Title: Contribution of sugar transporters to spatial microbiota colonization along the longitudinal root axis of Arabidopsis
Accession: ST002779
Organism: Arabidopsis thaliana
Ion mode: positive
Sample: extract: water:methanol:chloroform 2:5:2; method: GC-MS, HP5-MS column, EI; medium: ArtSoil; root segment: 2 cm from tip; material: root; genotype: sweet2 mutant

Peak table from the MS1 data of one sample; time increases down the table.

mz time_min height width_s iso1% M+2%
227.1 23.93 3.9e3 2 - -
228.1 23.93 3.8e3 2 - -
368.3 23.93 3.4e3 2 39 30
118.0 23.93 3.4e3 2 - -
205.1 23.93 3.2e3 3 - -
169.1 23.93 3.2e3 3 - -
82.0 23.93 3.0e3 3 - -
395.4 23.93 3.0e3 2 - -
288.2 23.93 2.9e3 2 - -
181.1 23.93 2.9e3 3 - -
235.2 23.93 2.8e3 2 27 29
88.9 23.93 2.1e3 4 - -
70.0 23.93 2.0e3 4 - -
250.0 23.93 2.0e3 3 - -
61.0 23.93 1.8e3 4 - -
202.1 23.93 1.8e3 2 - -
104.0 23.93 1.7e3 4 - -
168.0 23.93 1.6e3 3 - -
97.1 23.93 9.9e3 3 - -
216.1 23.93 2.5e3 2 - -
239.0 23.93 2.0e3 4 - -
484.4 23.93 1.9e3 2 - -
315.0 23.93 1.8e3 8 - -
345.1 23.93 1.6e3 3 - -
222.0 23.93 1.6e3 3 - -
182.0 23.93 2.3e3 2 - -
154.0 23.93 1.8e3 8 - -
221.1 24.36 6.7e3 10 - -
204.1 24.37 1.9e3 4 - -
295.0 24.37 2.6e3 8 29 -
222.0 24.37 1.8e3 8 - -
223.0 24.38 2.0e3 11 - -
356.0 24.39 2.5e3 14 - -
156.0 24.55 2.0e3 43 - -
503.1 24.67 5.1e3 3 - -
431.1 24.67 4.5e3 3 34 16
369.1 24.67 4.3e3 3 - -
401.0 24.67 2.5e3 3 - -
295.1 24.67 8.6e3 3 29 23
504.1 24.67 2.9e3 3 - -
279.0 24.67 1.6e3 3 - -
429.1 24.68 1.5e4 3 43 -
96.9 24.68 3.0e3 47 - -
370.1 24.68 2.1e3 3 - -
415.0 24.68 3.3e3 3 40 -
505.1 24.68 2.0e3 3 45 24
97.0 24.70 2.7e3 4 - -
204.1 24.76 3.2e3 4 - -
361.1 24.77 2.0e3 3 - -
96.9 25.15 2.7e3 96 - -
67.0 25.17 1.8e3 9 - -
156.0 25.20 2.2e3 37 - -
67.0 25.31 1.5e3 85 - -
156.1 25.51 1.7e3 2 - -
87.0 25.58 1.6e3 70 - -
156.0 25.76 1.8e3 14 - -
295.1 25.84 6.5e3 3 - -
342.0 25.84 3.3e3 6 - -
504.1 25.84 2.0e3 3 - -
222.0 25.85 4.6e3 3 - -
431.1 25.85 3.2e3 3 39 -
401.0 25.85 2.1e3 3 - -
297.0 25.85 1.7e3 3 - -
223.0 25.85 3.3e3 5 - -
369.1 25.85 3.1e3 4 39 -
429.1 25.85 1.0e4 4 46 -
415.0 25.85 2.1e3 4 42 -
296.0 25.85 2.1e3 3 - -
503.1 25.86 3.2e3 4 - -
316.2 25.93 5.5e3 3 - -
175.1 25.95 3.4e3 6 - -
156.0 25.98 2.0e3 17 - -
156.0 26.21 2.1e3 11 - -
126.0 26.29 1.6e3 9 - -
125.9 26.44 1.7e3 4 - -
96.9 26.67 2.6e3 17 - -
183.1 26.69 1.9e3 4 - -
87.0 26.69 1.5e3 6 - -
249.0 26.79 2.1e3 2 - -
156.1 26.86 1.6e3 2 - -
